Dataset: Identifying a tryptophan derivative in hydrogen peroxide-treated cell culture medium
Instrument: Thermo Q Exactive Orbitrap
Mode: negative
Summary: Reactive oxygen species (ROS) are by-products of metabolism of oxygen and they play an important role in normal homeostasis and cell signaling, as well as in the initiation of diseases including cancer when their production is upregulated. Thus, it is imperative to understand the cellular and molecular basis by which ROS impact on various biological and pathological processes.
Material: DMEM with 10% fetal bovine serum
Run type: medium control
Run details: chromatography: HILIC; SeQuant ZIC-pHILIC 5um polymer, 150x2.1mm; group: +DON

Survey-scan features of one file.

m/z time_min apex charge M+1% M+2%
234.099 6.05 3.1e4 - - -
83.010 6.05 3.0e4 - - -
217.073 6.05 2.9e4 - - -
245.115 6.05 2.9e4 - - -
228.100 6.05 2.9e4 - - -
153.066 6.05 2.9e4 - - -
176.046 6.05 2.9e4 - - -
141.020 6.05 2.9e4 - - -
153.077 6.05 2.8e4 - - -
284.127 6.05 2.6e4 - - -
244.084 6.05 2.5e4 - - -
93.020 6.05 2.5e4 - - -
254.116 6.05 2.4e4 - - -
156.031 6.05 2.4e4 - - -
166.098 6.05 2.4e4 - - -
239.068 6.05 2.4e4 - - -
294.111 6.05 2.3e4 - - -
281.116 6.05 2.3e4 - - -
192.052 6.05 2.3e4 - - -
230.068 6.05 2.3e4 - - -
206.104 6.05 2.2e4 - - -
205.109 6.05 2.2e4 - - -
271.131 6.05 2.2e4 - - -
254.105 6.05 2.2e4 - - -
273.111 6.05 2.2e4 - - -
217.109 6.05 2.1e4 - - -
291.111 6.05 1.9e4 - - -
125.046 6.05 1.9e4 - - -
242.116 6.05 1.9e4 - - -
219.100 6.05 1.9e4 - - -
133.015 6.05 1.8e4 - - -
203.104 6.05 1.8e4 - - -
224.069 6.05 1.7e4 - - -
228.126 6.07 1.1e5 1 18 -
201.089 6.07 1.0e5 - - -
108.032 6.07 9.0e4 - - -
187.073 6.07 8.9e4 - - -
107.015 6.07 8.8e4 - - -
192.088 6.07 4.9e4 - - -
266.116 6.07 4.3e4 - - -
232.084 6.07 4.3e4 - - -
85.999 6.07 4.0e4 - - -
206.068 6.07 3.9e4 - - -
162.041 6.07 2.7e4 - - -
192.077 6.07 2.7e4 - - -
258.111 6.07 2.2e4 - - -
222.063 6.07 2.0e4 - - -
118.004 6.07 1.9e4 - - -
196.072 6.07 1.9e4 - - -
153.049 6.10 3.0e4 - - -
279.111 6.10 2.0e4 - - -
68.024 6.12 1.9e4 - - -
73.017 6.17 2.1e4 - - -
74.032 6.19 3.5e4 - - -
326.012 6.19 3.2e4 - - -
180.957 6.19 2.2e4 - - -
215.128 6.19 1.9e4 - - -
272.019 6.19 1.8e4 - - -
298.093 6.19 1.7e4 - - -
107.055 6.21 8.3e4 - - -
296.127 6.21 2.7e4 - - -
191.076 6.21 2.4e4 - - -
122.024 6.21 2.2e4 - - -
186.067 6.21 2.1e4 - - -
144.019 6.21 1.8e4 - - -
239.105 6.23 9.2e4 - - -
164.065 6.23 7.8e4 - - -
107.056 6.23 7.2e4 - - -
138.030 6.23 5.8e4 - - -
257.116 6.23 5.2e4 - - -
117.045 6.23 4.8e4 - - -
151.070 6.23 4.6e4 - - -
240.089 6.23 4.2e4 - - -
126.030 6.23 4.1e4 - - -
187.098 6.23 4.1e4 - - -
269.116 6.23 3.8e4 - - -
222.078 6.23 3.5e4 - - -
226.109 6.23 3.4e4 - - -
270.111 6.23 3.4e4 - - -
253.121 6.23 3.2e4 - - -
246.099 6.23 2.9e4 - - -
278.116 6.23 2.8e4 - - -
259.095 6.23 2.8e4 - - -
132.030 6.23 2.8e4 - - -
256.095 6.23 2.6e4 - - -
221.104 6.23 2.4e4 - - -
170.072 6.23 2.3e4 - - -
109.060 6.23 2.0e4 - - -
162.030 6.23 2.0e4 - - -
83.038 6.23 1.9e4 - - -
132.083 6.23 1.9e4 - - -
236.094 6.23 1.8e4 - - -
276.100 6.23 1.7e4 - - -
69.008 6.25 1.0e5 - - -
94.996 6.25 5.7e4 - - -
80.024 6.25 4.6e4 - - -
79.029 6.25 4.4e4 - - -
105.058 6.25 3.9e4 - - -
336.152 6.25 3.9e4 - - -
148.052 6.25 3.2e4 - - -
117.055 6.25 2.7e4 - - -
217.092 6.25 2.6e4 - - -
244.120 6.25 2.5e4 - - -
205.084 6.25 2.1e4 - - -
72.992 6.25 2.1e4 - - -
293.127 6.25 1.8e4 - - -
320.896 6.25 1.8e4 - - -
154.942 6.25 1.7e4 - - -
297.973 6.27 4.3e4 - - -
130.050 6.27 3.6e4 - - -
119.151 6.27 3.6e4 - - -
112.970 6.27 2.5e4 - - -
142.050 6.27 2.2e4 - - -
337.899 6.27 1.9e4 - - -
77.013 6.27 1.8e4 - - -
235.072 6.30 2.9e4 - - -
126.002 6.30 2.2e4 - - -
254.105 6.36 1.8e4 - - -
326.125 6.38 7.1e4 - - -
110.957 6.38 6.8e4 - - -
358.881 6.38 3.1e4 - - -
144.066 6.38 2.2e4 - - -
100.003 6.38 1.9e4 - - -
222.915 6.41 2.5e4 - - -
325.184 6.41 1.9e4 - - -
106.060 6.43 1.8e5 - - -
145.059 6.45 2.1e4 - - -
107.060 6.45 2.0e4 - - -
203.104 6.45 1.7e4 - - -
112.051 6.47 8.5e4 - - -
94.962 6.47 5.3e4 - - -
298.106 6.47 3.5e4 - - -
249.089 6.47 2.7e4 - - -
124.052 6.47 1.9e4 - - -
258.100 6.47 1.7e4 - - -
166.017 6.50 4.6e4 - - -
181.050 6.52 5.0e4 - - -
84.950 6.64 1.4e5 - - -
256.919 6.64 6.4e4 - - -
258.916 6.64 2.5e4 - - -
334.897 6.64 2.3e4 - - -
257.925 6.64 2.1e4 - - -
299.157 6.66 3.5e4 - - -
265.044 6.69 2.5e4 - - -
411.152 6.69 2.0e4 - - -
292.140 6.71 1.5e5 1 10 -
114.029 6.71 1.3e5 - - -
246.072 6.71 7.9e4 - - -
309.068 6.71 7.8e4 - - -
106.020 6.71 7.7e4 - - -
327.024 6.71 6.5e4 - - -
408.142 6.71 5.1e4 - - -
279.039 6.71 3.6e4 - - -
239.140 6.71 2.4e4 - - -
330.034 6.71 2.1e4 - - -
94.996 6.73 6.8e4 - - -
174.140 6.73 2.7e4 - - -
186.017 6.73 2.7e4 - - -
137.023 6.73 2.2e4 - - -
147.044 6.75 8.3e4 - - -
148.062 6.77 5.5e4 - - -
143.035 6.77 4.7e4 - - -
244.120 6.77 2.1e4 - - -
361.160 6.79 3.9e4 - - -
416.015 6.79 2.3e4 - - -
408.105 6.79 2.2e4 - - -
120.057 6.79 2.1e4 - - -
310.029 6.79 1.9e4 - - -
348.064 6.82 1.7e5 - - -
120.044 6.82 1.4e5 - - -
199.037 6.82 6.7e4 - - -
338.001 6.82 6.1e4 - - -
121.028 6.82 6.1e4 - - -
204.064 6.82 5.8e4 - - -
156.074 6.82 5.5e4 - - -
276.932 6.82 4.5e4 - - -
351.133 6.82 4.2e4 - - -
214.091 6.82 3.7e4 - - -
184.967 6.82 3.7e4 - - -
418.169 6.82 2.9e4 - - -
134.864 6.82 2.8e4 - - -
248.054 6.82 2.7e4 - - -
258.081 6.82 2.5e4 - - -
85.999 6.82 2.4e4 - - -
106.048 6.82 2.0e4 - - -
238.040 6.82 1.9e4 - - -
339.036 6.82 1.8e4 - - -
202.108 6.86 2.7e4 - - -
360.072 6.86 2.1e4 - - -
119.035 6.90 5.3e4 - - -
139.006 6.90 2.7e4 - - -
91.005 6.90 2.0e4 - - -
270.976 6.94 2.3e4 - - -
80.458 6.94 2.0e4 - - -
113.818 6.94 1.9e4 - - -
99.033 6.94 1.9e4 - - -
91.039 6.96 4.8e4 - - -
89.008 6.99 9.6e4 - - -
134.972 6.99 8.5e4 - - -
94.963 6.99 7.4e4 - - -
